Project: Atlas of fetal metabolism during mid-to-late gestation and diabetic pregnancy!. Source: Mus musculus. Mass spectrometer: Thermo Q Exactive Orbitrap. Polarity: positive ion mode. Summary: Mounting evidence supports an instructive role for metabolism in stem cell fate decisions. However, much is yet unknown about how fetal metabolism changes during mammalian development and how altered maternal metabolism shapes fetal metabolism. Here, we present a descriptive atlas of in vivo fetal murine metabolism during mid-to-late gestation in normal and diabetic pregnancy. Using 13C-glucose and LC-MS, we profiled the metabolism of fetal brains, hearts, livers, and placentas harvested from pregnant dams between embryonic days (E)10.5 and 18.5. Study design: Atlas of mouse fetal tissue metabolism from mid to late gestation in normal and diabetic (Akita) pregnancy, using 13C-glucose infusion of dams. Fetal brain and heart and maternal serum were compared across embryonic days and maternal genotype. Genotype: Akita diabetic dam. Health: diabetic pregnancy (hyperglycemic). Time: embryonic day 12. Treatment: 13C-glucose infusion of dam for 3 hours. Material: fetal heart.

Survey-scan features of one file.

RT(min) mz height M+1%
12.47 212.0626 1.2e5 6
12.47 315.1995 1.1e5 17
12.47 147.1065 1.1e5 -
12.47 147.1594 1.0e5 -
12.47 147.1078 9.8e4 -
12.47 337.1814 9.2e4 11
12.47 147.1187 8.7e4 -
12.47 185.0684 7.8e4 -
12.47 84.0813 7.1e4 -
12.47 212.1755 6.9e4 -
12.47 359.1634 6.6e4 13
12.47 315.1870 5.9e4 18
12.47 251.1346 5.7e4 -
12.47 226.0858 4.7e4 -
12.47 331.1643 4.4e4 -
12.47 129.1022 4.0e4 -
12.47 207.0917 3.8e4 -
12.47 337.1691 3.6e4 -
12.47 210.1083 3.6e4 -
12.47 147.1048 3.6e4 -
12.47 212.0730 3.4e4 -
12.47 147.1006 3.3e4 -
12.47 340.1890 3.1e4 -
12.47 317.2176 3.0e4 -
12.47 147.1030 2.7e4 -
12.47 212.0780 2.6e4 -
12.47 207.0506 2.5e4 -
12.47 369.0553 1.9e4 -
12.47 380.1812 1.6e4 -
12.47 257.1684 1.6e4 -
12.47 377.1612 1.3e4 -
12.47 527.2505 1.3e4 -
12.47 505.2551 1.1e4 -
12.47 229.1991 1.1e4 -
12.47 483.2740 1.1e4 -
12.47 129.0910 1.1e4 -
12.47 128.0706 9.5e3 -
12.47 435.1583 9.2e3 -
12.47 437.1061 8.7e3 -
12.47 170.0918 8.5e3 -
12.47 435.1453 7.7e3 -
12.47 222.1120 7.6e3 -
12.47 279.1008 7.6e3 -
12.47 172.1107 7.2e3 -
12.47 187.1326 6.9e3 -
12.47 317.1533 6.9e3 -
12.47 536.1639 6.7e3 -
12.47 143.0702 6.7e3 -
12.47 245.1492 6.7e3 -
12.47 104.0426 6.6e3 -
12.47 426.2395 6.5e3 -
12.47 399.1556 6.3e3 -
12.47 141.0657 6.1e3 -
12.47 261.1590 5.9e3 -
12.47 402.1514 5.7e3 -
12.53 147.0647 1.1e5 -
12.53 191.1023 7.7e4 -
12.53 212.0117 6.1e4 -
12.53 147.1370 4.4e4 -
12.53 173.1091 3.6e4 -
12.53 423.1818 2.9e4 -
12.53 477.2696 2.1e4 -
12.53 229.0738 2.0e4 -
12.53 267.0711 2.0e4 -
12.53 273.0679 1.7e4 -
12.53 461.2920 1.6e4 -
12.53 335.1861 1.4e4 -
12.53 285.0687 1.3e4 -
12.53 212.0673 1.3e4 -
12.53 396.1463 1.2e4 -
12.53 195.0911 1.2e4 -
12.53 189.0813 1.1e4 -
12.53 311.0348 1.0e4 -
12.53 596.2893 1.0e4 -
12.53 264.1586 9.5e3 -
12.53 250.1010 9.2e3 -
12.53 153.1272 9.2e3 -
12.53 392.2864 8.3e3 -
12.53 137.1323 8.1e3 -
12.53 216.1229 7.9e3 -
12.53 201.1232 7.2e3 -
12.53 118.0518 7.0e3 -
12.53 240.1703 6.4e3 -
12.53 201.1482 5.4e3 -
12.58 280.2628 1.5e5 21
12.58 147.1335 7.4e4 -
12.58 267.1123 6.1e4 12
12.58 209.0745 5.8e4 -
12.58 147.1246 3.2e4 -
12.58 299.3049 3.1e4 -
12.58 212.1161 3.0e4 -
12.58 353.1465 2.8e4 -
12.58 297.2893 2.7e4 -
12.58 174.1235 2.5e4 -
12.58 225.0517 2.3e4 -
12.58 307.0507 1.2e4 -
12.58 291.0784 1.2e4 -
12.58 277.1986 1.1e4 -
12.58 112.0759 1.1e4 -
12.58 242.1573 9.7e3 -
12.58 289.0407 9.3e3 -
12.58 393.1389 8.9e3 -
12.58 169.0717 8.3e3 -
12.58 299.2574 8.2e3 -
12.58 272.2578 6.7e3 -
12.58 118.0504 5.8e3 -
12.64 251.1596 1.4e5 27
12.64 257.1797 7.2e4 -
12.64 249.0667 2.5e4 -
12.64 254.1695 2.4e4 -
12.64 322.0761 2.4e4 -
12.64 344.0579 1.1e4 -
12.64 252.1369 9.2e3 -
12.64 363.0455 7.6e3 -
12.64 220.1772 6.9e3 -
12.69 231.0688 5.5e4 -
12.69 147.1198 4.4e4 -
12.69 211.0720 9.4e3 -
12.69 315.0379 8.9e3 -
12.69 247.0429 6.5e3 -
12.69 161.0958 5.4e3 -
12.74 212.0741 3.2e4 -
12.74 434.3333 1.0e4 -
12.74 134.0809 8.8e3 -
12.74 138.0548 6.7e3 -
12.74 213.1117 6.1e3 -
12.80 331.0014 6.0e3 -
12.80 246.2424 6.0e3 -
12.80 232.1903 6.0e3 -
12.86 175.0561 4.4e4 -
12.86 212.1788 3.0e4 -
12.91 175.1384 2.0e4 -
12.91 128.0818 1.1e4 -
12.91 184.9658 8.9e3 -
12.91 177.0545 8.9e3 -
12.91 142.1225 7.0e3 -
12.91 162.9067 5.6e3 -
12.96 79.0218 1.5e5 -
12.96 175.1438 1.3e5 7
12.96 175.1250 7.9e4 -
12.96 175.1791 4.4e4 -
12.96 175.1024 4.3e4 -
12.96 175.1289 3.7e4 -
12.96 175.0858 3.3e4 -
12.96 175.1338 3.2e4 -
12.96 175.1066 2.1e4 -
12.96 201.1155 1.8e4 -
12.96 370.2328 1.1e4 -
12.96 178.9859 9.7e3 -
12.96 258.2421 7.9e3 -
12.96 226.1795 7.0e3 -
12.96 213.1231 6.9e3 -
12.96 181.1220 6.4e3 -
13.02 386.2058 1.9e5 14
13.02 219.0824 1.5e5 7
13.02 164.0666 1.3e5 13
13.02 180.0442 4.8e4 -
13.02 254.0919 3.2e4 -
13.02 70.0651 2.7e4 -
13.02 349.2296 2.5e4 -
13.02 371.2116 2.4e4 -
13.02 259.0748 2.3e4 -
13.02 213.0744 2.1e4 -
13.02 295.0770 1.7e4 -
13.02 408.1878 1.7e4 -
13.02 130.0975 1.6e4 -
13.02 317.0590 1.2e4 -
13.02 235.0562 1.1e4 -
13.02 295.1183 1.1e4 -
13.02 178.1283 1.1e4 -
13.02 124.0412 1.1e4 -
13.02 238.0913 8.8e3 -
13.02 153.0908 8.8e3 -
13.02 353.2061 8.4e3 -
13.02 200.2008 7.8e3 -
13.02 157.1083 6.8e3 -
13.02 240.1119 6.1e3 -
13.02 288.1436 6.0e3 -
13.07 139.0177 1.3e5 6
13.07 175.0941 1.1e5 -
13.07 158.0922 8.3e4 8
13.07 238.1143 5.0e4 -
13.07 175.1088 4.2e4 -
13.07 175.1521 3.8e4 -
13.07 219.1081 3.5e4 -
13.07 237.0806 3.4e4 -
13.07 97.9917 3.2e4 -
13.07 175.1312 3.0e4 -
13.07 212.1390 2.2e4 -
13.07 276.0736 1.9e4 -
13.07 235.0975 1.7e4 -
13.07 175.0977 1.5e4 -
13.07 277.0725 1.0e4 -
13.07 325.1426 8.9e3 -
13.07 393.1934 8.6e3 -
13.07 187.1075 8.1e3 -
13.07 253.0582 7.8e3 -
13.07 191.1275 7.2e3 -
13.07 184.1332 6.8e3 -
13.07 313.0747 5.9e3 -
